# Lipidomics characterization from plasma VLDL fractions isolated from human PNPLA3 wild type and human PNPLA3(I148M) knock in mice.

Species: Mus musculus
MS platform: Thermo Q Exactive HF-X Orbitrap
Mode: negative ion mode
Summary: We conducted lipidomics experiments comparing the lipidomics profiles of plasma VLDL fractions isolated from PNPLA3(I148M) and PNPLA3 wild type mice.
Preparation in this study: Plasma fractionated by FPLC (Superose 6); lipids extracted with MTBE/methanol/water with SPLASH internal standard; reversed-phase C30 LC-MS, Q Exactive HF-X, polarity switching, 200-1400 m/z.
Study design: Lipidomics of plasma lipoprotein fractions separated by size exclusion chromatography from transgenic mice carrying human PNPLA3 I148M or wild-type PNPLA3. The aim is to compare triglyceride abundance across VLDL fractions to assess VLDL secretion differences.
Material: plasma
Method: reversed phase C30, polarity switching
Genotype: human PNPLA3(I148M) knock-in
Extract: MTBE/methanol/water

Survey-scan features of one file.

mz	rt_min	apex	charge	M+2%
248.954	0.30	2.2e5	-	-
225.897	0.37	3.5e5	-	-
249.050	0.40	2.8e5	-	-
231.932	0.51	1.9e6	-	-
225.897	0.51	5.1e5	-	-
215.868	0.51	4.1e5	-	-
210.884	0.51	3.8e5	-	-
212.882	0.51	2.5e5	-	-
235.926	0.64	2.3e7	1	-
231.932	0.64	1.0e7	-	-
346.872	0.64	4.8e6	-	-
348.870	0.64	3.5e6	1	17
225.897	0.64	3.0e6	-	-
215.868	0.64	2.4e6	-	-
207.931	0.64	2.1e6	-	-
233.931	0.64	1.7e6	-	-
303.914	0.64	1.1e6	-	-
232.931	0.64	1.0e6	-	-
362.876	0.64	5.1e5	-	-
249.045	0.64	4.8e5	-	-
248.905	0.64	4.8e5	-	-
242.944	0.64	3.9e5	-	-
250.981	0.64	3.4e5	-	-
260.916	0.64	2.5e5	-	-
257.939	0.64	2.3e5	-	-
285.909	0.64	2.2e5	-	-
314.909	0.79	2.9e5	-	-
356.901	0.90	1.8e6	-	-
312.911	0.90	6.5e5	-	-
560.877	0.90	5.1e5	-	-
562.875	0.90	2.2e5	-	-
358.899	0.94	7.8e5	-	-
249.049	0.94	3.8e5	-	-
248.904	0.97	3.3e5	-	-
201.802	0.99	1.8e7	-	-
219.892	0.99	2.8e6	-	-
221.889	0.99	2.6e6	-	-
200.805	0.99	1.8e6	-	-
203.799	0.99	1.5e6	-	-
223.886	0.99	8.5e5	-	-
248.897	0.99	2.4e5	-	-
217.896	0.99	2.3e5	-	-
205.840	1.00	2.3e7	-	-
207.837	1.00	2.2e7	-	-
257.819	1.00	1.4e7	-	-
255.822	1.00	1.4e7	-	-
209.834	1.00	7.5e6	-	-
259.816	1.00	5.6e6	-	-
339.916	1.00	1.8e6	-	-
341.913	1.00	1.5e6	1	40
203.844	1.00	1.5e6	-	-
261.813	1.00	1.1e6	-	-
256.822	1.00	1.0e6	-	-
219.845	1.00	9.6e5	-	-
258.819	1.00	9.3e5	-	-
301.826	1.00	8.8e5	-	-
299.829	1.00	8.1e5	-	-
253.827	1.00	8.1e5	-	-
211.831	1.00	7.7e5	-	-
221.842	1.00	7.1e5	-	-
208.836	1.00	5.1e5	-	-
206.840	1.00	4.0e5	-	-
225.846	1.00	3.6e5	-	-
297.869	1.01	3.3e6	1	100
215.868	1.01	2.6e6	-	-
217.865	1.01	1.6e6	-	-
221.852	1.01	1.5e6	1	93
265.851	1.01	9.4e5	-	-
301.863	1.01	9.0e5	-	-
267.848	1.01	7.0e5	-	-
229.921	1.01	4.5e5	-	-
241.994	1.01	4.5e5	-	-
238.932	1.01	3.3e5	-	-
231.917	1.01	3.2e5	-	-
316.949	1.01	2.7e5	-	-
225.897	1.01	2.6e5	-	-
219.862	1.01	2.5e5	-	-
300.866	1.01	2.1e5	-	-
257.939	1.03	3.3e5	-	-
248.901	1.06	4.6e5	-	-
227.071	1.15	2.4e5	1	-
239.093	1.15	2.2e5	-	-
249.049	1.17	3.6e5	-	-
248.954	1.17	2.1e5	-	-
221.889	1.18	4.3e5	-	-
248.904	1.18	3.8e5	-	-
211.831	1.18	2.6e5	-	-
201.802	1.20	1.0e6	-	-
273.828	1.20	8.6e5	-	-
275.825	1.20	8.0e5	-	-
219.892	1.20	5.0e5	-	-
257.819	1.20	3.8e5	-	-
255.822	1.20	3.4e5	-	-
283.856	1.20	3.0e5	-	-
225.897	1.20	2.6e5	-	-
229.921	1.20	2.6e5	-	-
265.852	1.20	2.2e5	-	-
447.135	1.20	2.1e5	1	-
305.119	1.21	3.3e5	1	-
211.097	1.23	2.6e5	-	-
